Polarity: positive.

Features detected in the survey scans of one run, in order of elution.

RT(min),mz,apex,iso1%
17.72,513.407,1.2e2,-
17.72,477.397,1.2e2,-
17.72,596.497,1.0e2,-
17.72,672.616,1.0e2,-
17.72,639.530,8.7e1,-
17.72,713.590,7.8e1,-
17.72,644.476,7.0e1,-
17.72,470.457,6.0e1,-
17.72,731.545,5.7e1,-
17.72,716.672,5.5e1,-
17.72,842.667,4.5e1,-
17.72,373.228,3.5e1,-
17.72,642.555,1.3e2,-
17.72,601.508,1.2e2,-
17.72,492.435,1.2e2,-
17.72,643.538,1.1e2,-
17.72,732.567,9.6e1,-
17.72,652.638,9.3e1,-
17.72,533.362,9.0e1,-
17.72,610.169,8.2e1,-
17.72,617.456,7.1e1,-
17.72,577.384,6.8e1,-
17.72,368.295,6.6e1,-
17.72,611.613,6.1e1,-
17.72,383.327,4.8e1,-
17.72,523.843,4.6e1,-
17.72,482.820,4.4e1,-
17.73,503.411,1.3e2,-
17.73,545.458,1.3e2,-
17.73,603.535,1.3e2,-
17.73,463.385,1.3e2,-
17.73,579.544,1.3e2,-
17.73,619.575,1.2e2,-
17.73,518.447,1.1e2,-
17.73,609.590,1.1e2,-
17.73,490.414,9.6e1,-
17.73,655.542,9.6e1,-
17.73,511.486,9.4e1,-
17.73,501.399,9.3e1,-
17.73,689.516,8.5e1,-
17.73,395.328,7.6e1,-
17.73,514.414,7.3e1,-
17.73,630.460,6.6e1,-
17.73,665.650,5.4e1,-
17.73,899.741,4.9e1,-
17.73,542.548,4.7e1,-
17.73,398.342,4.3e1,-
17.74,475.384,1.3e2,-
17.74,605.552,1.3e2,-
17.74,540.531,1.2e2,-
17.74,509.460,1.2e2,-
17.74,558.472,1.2e2,-
17.74,670.557,1.2e2,-
17.74,515.416,9.9e1,-
17.74,597.491,9.8e1,-
17.74,610.496,9.7e1,-
17.74,569.447,9.0e1,-
17.74,417.304,7.4e1,-
17.74,435.358,7.4e1,-
17.74,747.552,7.3e1,-
17.74,609.485,7.3e1,-
17.74,379.297,7.1e1,-
17.74,675.630,6.7e1,-
17.74,405.311,6.4e1,-
17.74,540.424,6.2e1,-
17.75,473.363,1.3e2,-
17.75,641.536,1.2e2,-
17.75,607.571,1.2e2,-
17.75,553.528,1.2e2,-
17.75,539.511,1.1e2,-
17.75,495.441,1.1e2,-
17.75,525.496,1.1e2,-
17.75,685.558,1.0e2,-
17.75,380.322,8.8e1,-
17.75,516.432,8.6e1,-
17.75,616.448,8.4e1,-
17.75,697.585,7.7e1,-
17.75,215.121,6.7e1,-
17.75,706.691,5.5e1,-
17.75,444.336,5.3e1,-
17.75,799.621,5.0e1,-
17.75,774.586,4.2e1,-
17.76,438.377,1.2e2,-
17.76,455.375,1.2e2,-
17.76,477.404,1.2e2,-
17.76,421.339,1.0e2,-
17.76,407.325,1.0e2,-
17.76,464.399,9.4e1,-
17.76,671.563,9.3e1,-
17.76,453.404,9.3e1,-
17.76,397.339,8.6e1,-
17.76,623.614,7.8e1,-
17.76,702.663,5.5e1,-
17.76,432.334,4.1e1,-
17.76,673.630,3.8e1,-
17.77,424.360,1.3e2,-
17.77,629.520,1.1e2,-
17.77,676.651,9.8e1,-
17.77,659.501,8.7e1,-
17.77,462.391,7.3e1,-
17.77,422.357,6.8e1,-
17.77,906.235,6.2e1,-
17.77,434.358,6.0e1,-
17.77,969.607,5.4e1,-
17.77,465.402,1.3e2,-
17.77,491.415,1.3e2,-
17.77,616.557,1.2e2,-
17.77,596.591,1.1e2,51
17.77,481.430,1.1e2,-
17.77,530.439,1.1e2,-
17.77,703.529,1.1e2,-
17.77,447.347,1.1e2,-
17.77,626.529,9.8e1,-
17.77,433.339,9.0e1,-
17.77,391.284,8.4e1,-
17.77,500.395,8.1e1,-
17.77,488.394,7.8e1,-
17.77,486.380,6.7e1,-
17.77,338.337,5.4e1,-
17.77,908.230,4.9e1,-
17.78,505.429,1.3e2,-
17.78,527.418,1.3e2,-
17.78,512.409,1.2e2,-
17.78,504.428,1.1e2,-
17.78,658.605,9.5e1,-
17.78,409.341,9.2e1,-
17.78,502.417,8.6e1,-
17.79,702.523,1.2e2,-
17.79,645.600,5.6e1,-
17.79,291.251,5.1e1,-
17.80,445.784,7.3e1,-
17.81,508.813,1.1e2,-
17.81,661.619,1.0e2,-
17.82,421.789,1.3e2,-
17.82,379.787,1.2e2,-
17.82,339.874,1.2e2,-
17.82,103.012,9.7e1,-
17.82,104.009,9.6e1,-
17.83,462.815,1.1e2,-
17.83,556.670,6.3e1,-
17.83,398.750,5.1e1,-
17.85,153.987,3.6e1,-
17.86,199.983,1.2e2,-
17.87,152.956,4.8e1,-
17.88,289.857,9.9e1,-
17.88,330.870,4.8e1,-
17.88,404.786,4.4e1,-
17.88,272.890,3.9e1,-
17.88,285.858,1.2e2,-
17.88,110.521,9.0e1,-
17.88,277.862,8.6e1,-
17.88,328.881,8.2e1,-
17.88,155.987,6.9e1,-
17.88,105.964,5.6e1,-
17.88,139.995,4.6e1,-
17.89,156.973,1.1e2,-
17.89,169.980,9.9e1,-
17.89,130.010,9.8e1,-
17.89,247.943,8.1e1,-
17.89,102.015,5.7e1,-
17.89,312.885,5.6e1,-
17.89,109.022,5.1e1,-
17.89,140.957,4.4e1,-
17.89,273.885,3.1e1,-
17.90,163.991,5.8e1,-
17.90,416.776,3.2e1,-
17.90,318.884,3.1e1,-
17.90,409.780,3.1e1,-
17.91,200.998,6.3e1,-
17.91,246.933,3.2e1,-
17.92,259.884,1.0e2,-
17.92,180.990,6.9e1,-
17.92,199.990,5.4e1,-
17.92,512.811,4.3e1,-
17.92,420.782,4.0e1,-
17.93,143.044,3.7e1,-
17.94,305.881,5.6e1,-
17.94,129.960,3.6e1,-
17.94,187.967,3.1e1,-
17.94,275.887,1.2e2,-
17.94,304.888,1.1e2,-
17.94,256.876,9.0e1,-
17.94,300.898,8.2e1,-
17.94,371.790,4.3e1,-
17.95,171.995,9.6e1,-
17.95,112.961,5.9e1,-
17.95,494.798,5.7e1,-
17.95,117.938,3.3e1,-
17.96,408.780,1.3e2,-
17.96,480.705,6.6e1,49
17.96,277.865,6.5e1,-
17.96,263.866,6.4e1,-
17.97,147.970,1.2e2,-
17.97,176.974,4.9e1,-
17.98,183.988,7.6e1,-
17.98,174.958,3.2e1,-
17.99,525.700,3.6e1,-
18.00,285.894,7.6e1,-
18.00,271.888,4.9e1,-
18.01,318.788,6.5e1,-
